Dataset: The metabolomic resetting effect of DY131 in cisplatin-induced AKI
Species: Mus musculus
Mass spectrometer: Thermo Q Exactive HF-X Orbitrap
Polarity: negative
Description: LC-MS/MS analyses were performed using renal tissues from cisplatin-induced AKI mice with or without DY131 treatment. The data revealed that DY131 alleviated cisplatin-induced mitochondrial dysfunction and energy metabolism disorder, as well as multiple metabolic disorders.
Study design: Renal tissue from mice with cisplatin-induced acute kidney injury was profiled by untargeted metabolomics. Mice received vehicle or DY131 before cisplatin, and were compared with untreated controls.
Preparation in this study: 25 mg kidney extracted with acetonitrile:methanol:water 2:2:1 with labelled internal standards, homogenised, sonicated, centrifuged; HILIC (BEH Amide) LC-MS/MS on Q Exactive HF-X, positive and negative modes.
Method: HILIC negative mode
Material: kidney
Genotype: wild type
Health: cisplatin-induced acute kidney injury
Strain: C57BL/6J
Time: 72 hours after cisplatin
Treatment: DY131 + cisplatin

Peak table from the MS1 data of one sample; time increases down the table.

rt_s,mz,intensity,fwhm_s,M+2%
429,619.069,5.2e4,5,-
430,226.048,1.5e5,4,-
430,203.030,1.3e5,4,-
430,300.085,1.0e5,4,-
430,245.077,9.5e4,3,-
430,455.097,3.8e4,8,-
430,233.077,3.8e4,4,-
430,346.055,2.4e4,7,-
430,92.024,2.0e4,31,-
431,196.985,8.4e4,5,-
431,142.050,7.2e4,40,-
431,159.029,2.5e4,5,-
431,297.243,2.4e4,23,-
431,320.037,9.9e3,9,-
431,116.070,1.5e5,10,-
431,157.122,6.5e4,7,-
431,163.024,6.5e4,6,-
431,185.081,2.5e4,19,-
432,351.056,2.3e5,4,-
432,468.032,2.1e5,4,-
432,304.140,3.9e4,4,-
432,211.996,1.8e4,11,-
432,153.030,1.4e4,5,-
433,177.039,1.7e5,4,-
433,193.038,3.5e4,22,-
433,248.973,1.4e4,9,-
434,226.995,1.3e5,6,-
434,242.006,2.6e4,18,-
434,189.051,2.4e4,7,-
434,264.108,2.2e4,6,-
435,154.061,2.3e5,27,-
435,244.093,2.4e4,5,-
435,118.050,2.4e4,8,-
435,159.065,2.1e4,11,-
435,162.055,1.8e4,20,-
435,192.066,1.7e4,18,-
436,543.064,4.7e4,4,-
436,223.003,2.0e4,4,-
436,563.032,1.6e4,8,-
436,837.090,1.3e4,8,-
437,418.041,8.1e4,10,-
437,542.081,7.2e4,4,-
437,172.957,7.0e4,23,-
437,233.077,5.8e4,4,-
437,243.027,5.4e4,4,-
437,235.953,2.4e4,6,-
437,205.071,1.7e4,9,-
437,298.033,1.5e4,6,-
438,296.037,6.6e4,5,-
438,196.993,2.3e4,6,-
438,86.024,2.1e4,30,-
438,152.995,1.7e4,5,-
439,257.007,1.9e5,7,-
439,247.093,8.3e4,4,-
439,231.941,2.6e4,4,-
439,256.022,2.4e4,8,-
439,282.252,2.3e4,12,-
439,93.008,1.7e4,8,-
440,116.034,1.2e5,4,-
440,329.011,7.4e4,6,-
440,157.122,5.0e4,7,-
440,274.104,3.8e4,4,-
440,237.966,3.6e4,4,-
440,258.038,2.6e4,4,-
440,227.201,1.7e4,8,-
440,235.181,1.1e4,8,-
441,307.115,1.3e5,5,-
441,158.008,1.2e5,6,-
441,114.018,1.1e5,21,-
441,168.005,8.7e4,8,-
441,234.061,5.6e4,5,-
441,244.959,3.5e4,4,-
441,100.003,3.0e4,30,-
441,286.016,2.1e4,6,-
441,396.115,1.4e4,5,-
442,188.962,2.3e5,9,-
442,282.944,1.1e5,6,-
442,222.977,7.4e4,5,-
442,266.940,6.4e4,9,-
442,219.062,5.4e4,4,-
442,388.095,3.9e4,6,-
442,447.066,3.2e4,5,-
442,264.933,2.4e4,5,-
442,284.267,1.8e4,10,-
442,578.042,1.6e4,4,-
442,169.061,1.5e4,8,-
442,212.998,1.5e4,6,-
443,225.048,9.0e4,4,-
443,279.566,8.1e4,5,-
443,210.910,4.9e4,8,-
443,202.035,4.8e4,4,-
443,321.130,2.1e4,10,-
443,337.041,1.9e4,4,-
443,80.964,1.7e4,10,-
443,173.980,1.4e4,9,-
444,573.076,9.6e4,4,-
444,242.936,4.6e4,8,-
444,315.060,4.2e4,4,-
444,260.956,3.4e4,4,-
444,338.000,3.0e4,5,-
